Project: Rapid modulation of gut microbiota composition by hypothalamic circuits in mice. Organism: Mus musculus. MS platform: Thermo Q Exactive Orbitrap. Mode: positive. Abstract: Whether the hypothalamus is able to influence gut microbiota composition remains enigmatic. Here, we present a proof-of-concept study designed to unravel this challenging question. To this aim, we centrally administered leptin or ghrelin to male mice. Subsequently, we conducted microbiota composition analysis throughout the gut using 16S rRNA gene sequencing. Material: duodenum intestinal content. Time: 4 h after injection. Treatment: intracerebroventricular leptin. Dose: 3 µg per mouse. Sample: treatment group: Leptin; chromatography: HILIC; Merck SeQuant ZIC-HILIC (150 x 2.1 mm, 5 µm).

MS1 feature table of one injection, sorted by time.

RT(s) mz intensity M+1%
1039 244.165 3.0e5 -
1039 345.213 2.2e5 -
1039 475.287 1.9e5 -
1039 118.066 1.8e5 -
1039 473.272 9.3e4 -
1039 103.123 6.0e4 -
1039 90.094 4.1e4 -
1039 182.030 4.0e4 -
1043 317.193 8.4e5 11
1043 338.182 6.3e5 -
1043 246.156 9.4e4 -
1043 314.145 3.9e4 -
1046 83.058 3.6e5 -
1046 359.203 1.2e5 -
1046 346.208 7.7e4 -
1046 397.208 6.3e4 -
1046 157.108 3.8e4 -
1049 428.784 2.0e5 45
1049 95.057 3.2e4 -
1052 390.234 1.1e5 -
1052 298.151 9.8e4 -
1052 244.129 7.7e4 -
1052 278.128 6.9e4 -
1055 284.135 7.7e5 -
1055 310.176 2.7e5 -
1055 306.117 1.5e5 -
1059 104.071 1.3e6 -
1059 243.109 8.0e5 9
1059 270.119 5.8e5 11
1059 288.228 4.2e5 -
1059 260.171 4.0e5 -
1059 347.203 2.0e5 -
1059 301.187 1.7e5 -
1059 402.234 1.7e5 -
1059 218.150 1.6e5 -
1059 144.618 1.5e5 -
1059 292.101 1.4e5 -
1059 83.065 8.9e4 -
1059 480.282 7.4e4 -
1059 83.068 4.4e4 -
1059 156.102 3.5e4 -
1062 213.098 1.9e6 7
1062 235.080 1.1e5 -
1062 213.639 8.6e4 -
1062 250.122 8.6e4 -
1062 336.244 7.5e4 -
1062 457.277 4.8e4 -
1062 303.177 4.0e4 -
1062 95.057 3.4e4 -
1065 289.187 4.6e5 -
1065 132.097 4.6e4 -
1065 154.086 3.6e4 -
1068 265.090 1.8e5 -
1068 304.161 1.3e5 -
1068 83.081 1.2e5 -
1068 284.171 4.8e4 -
1068 132.098 3.9e4 -
1068 201.976 3.1e4 -
1072 331.197 2.6e5 13
1072 138.103 3.8e4 -
1075 513.309 2.7e5 45
1075 114.062 2.6e5 -
1075 501.303 8.3e4 -
1075 208.918 3.8e4 -
1078 344.156 9.0e4 -
1081 151.626 9.3e5 18
1081 319.197 3.5e5 -
1081 341.179 6.2e4 -
1081 302.243 6.1e4 -
1085 74.096 1.7e6 -
1085 328.161 1.7e5 -
1085 275.171 1.3e5 -
1085 333.188 1.2e5 -
1085 146.096 3.3e4 -
1085 210.124 3.2e4 -
1085 121.974 3.2e4 -
1088 232.140 7.8e5 -
1088 349.208 6.0e5 -
1088 371.190 1.0e5 -
1088 318.203 3.3e4 -
1091 170.165 8.3e5 -
1091 141.113 5.3e5 -
1091 305.182 2.8e5 -
1091 332.192 1.9e5 -
1091 199.143 1.2e5 -
1091 327.163 7.3e4 -
1091 150.128 3.4e4 -
1091 294.227 3.2e4 -
1094 240.132 2.4e5 -
1094 347.203 1.4e5 -
1094 75.063 3.8e4 -
1094 170.081 3.3e4 -
1094 73.084 3.1e4 -
1098 111.055 1.4e6 -
1098 118.066 2.4e5 -
1098 289.187 9.5e4 -
1098 186.076 3.4e4 -
1101 289.162 5.9e5 -
1101 95.064 3.2e4 -
1104 79.990 6.0e5 -
1104 303.177 4.5e5 -
1104 572.242 1.7e5 -
1104 363.198 1.2e5 -
1104 406.193 4.0e4 -
1107 161.128 1.9e6 7
1107 104.071 1.3e6 -
1107 144.102 3.6e5 -
1107 270.142 3.5e5 -
1107 151.096 1.5e5 -
1107 139.098 1.5e5 -
1107 173.043 4.7e4 -
1107 227.139 3.6e4 -
1111 76.039 1.9e6 2
1111 139.119 1.3e6 -
1111 62.060 1.3e6 -
1111 204.134 1.1e6 -
1111 61.040 8.5e5 -
1111 122.084 8.3e5 -
1111 124.100 5.7e5 -
1111 319.172 1.8e5 -
1111 94.062 1.6e5 -
1111 83.040 1.4e5 -
1111 116.107 1.4e5 -
1111 102.066 1.3e5 -
1111 117.066 9.1e4 -
1111 79.043 5.6e4 -
1111 393.297 3.3e4 -
1114 150.058 1.6e6 -
1114 141.113 5.5e5 -
1114 156.072 1.9e5 -
1114 346.208 1.2e5 -
1114 114.034 8.7e4 -
1114 90.052 6.2e4 -
1114 185.092 4.8e4 -
1114 131.120 4.6e4 -
1114 172.097 4.0e4 -
1114 228.128 4.0e4 -
1114 156.065 3.9e4 -
1114 183.084 3.7e4 -
1114 373.314 3.6e4 -
1114 219.134 3.5e4 -
1114 182.030 3.2e4 -
1114 137.107 3.1e4 -
1117 246.156 9.5e5 -
1117 284.133 2.4e5 -
1117 110.060 8.2e4 -
1117 121.084 6.9e4 -
1117 392.213 3.7e4 -
1123 218.150 9.7e5 -
1123 261.155 5.0e5 -
1123 283.137 9.4e4 -
1123 341.156 7.7e4 -
1127 275.171 5.5e5 -
1127 206.152 4.1e5 19
1127 114.062 2.4e5 -
1127 330.208 1.1e5 -
1127 297.153 1.1e5 -
1127 335.192 8.2e4 -
1127 240.131 7.3e4 -
1127 314.145 6.6e4 -
1127 226.155 6.3e4 -
1127 629.264 6.1e4 -
1130 376.219 9.7e4 -
1130 175.144 7.9e4 -
1130 114.100 7.4e4 -
1130 246.181 6.5e4 -
1130 214.155 3.1e4 -
1133 291.166 1.0e5 -
1133 635.544 6.2e4 -
1133 90.094 4.1e4 -
1133 307.282 4.1e4 -
1133 168.113 3.4e4 -
1136 74.096 1.8e6 -
1136 234.145 1.8e6 10
1136 144.982 1.0e6 -
1136 256.126 2.8e5 -
1136 130.134 1.1e5 -
1136 278.108 7.6e4 -
1136 200.139 7.3e4 -
1136 235.119 4.1e4 -
1136 81.048 4.1e4 -
1136 115.050 3.3e4 -
1136 132.003 3.1e4 -
1139 74.060 9.4e5 -
1139 132.107 4.1e4 -
1139 144.138 3.4e4 -
1146 156.149 6.7e4 -
1149 105.042 1.8e6 -
1149 74.060 9.7e5 -
1149 118.066 2.4e5 -
1149 84.066 4.1e4 -
1149 156.113 3.9e4 -
1152 109.076 6.9e4 -
1152 97.040 6.7e4 -
1152 636.555 4.9e4 -
1155 395.715 7.4e4 51
1155 111.092 3.6e4 -
1155 156.102 3.6e4 -
1165 117.139 6.5e4 -
1165 143.154 4.0e4 -
